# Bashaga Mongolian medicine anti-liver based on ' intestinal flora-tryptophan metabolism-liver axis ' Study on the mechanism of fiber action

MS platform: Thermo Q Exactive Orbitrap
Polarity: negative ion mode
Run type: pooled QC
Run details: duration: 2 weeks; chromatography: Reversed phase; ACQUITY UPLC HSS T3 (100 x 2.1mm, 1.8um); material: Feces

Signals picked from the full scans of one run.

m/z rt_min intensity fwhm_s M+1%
333.2049 7.37 8.6e4 11 -
475.3061 7.37 7.8e4 15 -
716.3697 7.37 6.4e4 15 -
237.0611 7.37 4.4e4 11 -
637.4311 7.37 4.0e4 39 -
237.2221 7.41 7.0e4 9 -
536.2686 7.41 5.9e4 22 -
493.3168 7.41 5.7e4 24 -
356.0472 7.41 5.6e4 15 -
197.7979 7.41 3.6e4 17 -
480.3096 7.44 4.8e5 11 30
530.3017 7.44 3.9e5 7 28
608.3182 7.44 3.8e5 9 31
640.2553 7.44 2.5e5 7 35
612.2606 7.44 2.3e5 9 -
686.2605 7.44 2.1e5 11 -
663.4110 7.44 1.5e5 9 -
371.1529 7.44 1.2e5 9 -
375.2008 7.44 4.7e4 15 -
535.3111 7.44 3.9e4 15 -
315.2541 7.48 1.9e5 9 -
242.8995 7.48 9.6e4 39 -
196.9058 7.48 6.1e4 41 -
495.2782 7.48 6.0e4 30 -
459.3118 7.48 6.0e4 13 -
389.2698 7.48 6.0e4 11 -
161.8836 7.48 4.6e4 33 -
355.8491 7.48 4.2e4 9 -
296.8511 7.48 3.9e4 15 -
263.8662 7.48 3.8e4 22 -
525.2863 7.48 3.3e4 39 -
635.1890 7.48 3.3e4 17 -
311.1687 7.48 3.1e4 37 -
619.3853 7.48 2.7e4 15 -
471.3115 7.52 3.9e5 9 41
567.2025 7.52 3.2e5 20 32
124.8900 7.52 3.1e5 50 -
374.2088 7.52 2.7e5 20 -
163.9278 7.52 2.6e5 211 -
535.2651 7.52 2.4e5 20 -
235.9258 7.52 2.0e5 91 -
291.1965 7.52 1.8e5 9 -
580.3276 7.52 1.6e5 17 -
240.9018 7.52 1.4e5 74 -
297.8271 7.52 1.3e5 43 -
466.2938 7.52 1.2e5 7 -
338.8589 7.52 1.2e5 70 -
353.8486 7.52 1.1e5 44 -
552.2553 7.52 1.0e5 26 31
477.3585 7.52 9.9e4 24 -
659.5098 7.52 9.5e4 22 51
557.2738 7.52 9.3e4 11 -
191.9456 7.52 8.4e4 39 -
305.8608 7.52 7.4e4 39 -
196.9258 7.52 7.1e4 43 -
120.8975 7.52 6.3e4 46 -
477.3221 7.52 5.9e4 50 -
467.2434 7.52 5.7e4 24 -
221.8420 7.52 5.2e4 37 -
306.8685 7.52 4.4e4 35 -
341.8361 7.52 4.0e4 22 -
139.8717 7.52 4.0e4 52 -
505.3173 7.52 3.6e4 24 -
344.8647 7.52 2.8e4 57 -
340.8358 7.52 2.7e4 37 -
519.3327 7.52 2.4e4 59 -
537.2893 7.55 1.5e5 20 37
473.3276 7.55 1.4e5 13 -
507.3323 7.55 8.6e4 17 -
477.3067 7.55 8.5e4 11 -
326.8300 7.55 7.8e4 41 -
361.2387 7.55 6.8e4 15 -
222.9131 7.55 6.2e4 46 -
327.2000 7.55 5.0e4 7 -
485.3269 7.55 3.9e4 9 -
584.1923 7.55 3.9e4 13 -
525.2366 7.55 3.5e4 11 -
441.1933 7.55 3.3e4 15 -
129.9352 7.55 3.1e4 15 -
148.9418 7.55 2.7e4 39 -
449.3272 7.59 5.1e5 9 40
481.3535 7.59 1.4e5 17 47
143.9379 7.59 9.3e4 167 -
425.2310 7.59 9.1e4 11 -
147.9380 7.59 7.9e4 78 -
522.3351 7.59 7.5e4 13 -
325.1843 7.59 7.0e4 26 -
145.9407 7.59 5.0e4 72 -
527.3047 7.59 4.7e4 13 -
163.0027 7.59 4.0e4 20 -
299.2591 7.59 3.6e4 13 -
483.2731 7.59 3.4e4 20 -
326.8464 7.59 2.9e4 22 -
225.1492 7.59 2.7e4 54 -
179.9355 7.59 2.6e4 37 -
429.2969 7.62 3.6e5 11 25
395.1526 7.62 2.6e5 9 -
313.2385 7.62 1.6e5 9 -
251.1650 7.62 9.9e4 9 -
209.9484 7.62 8.9e4 39 -
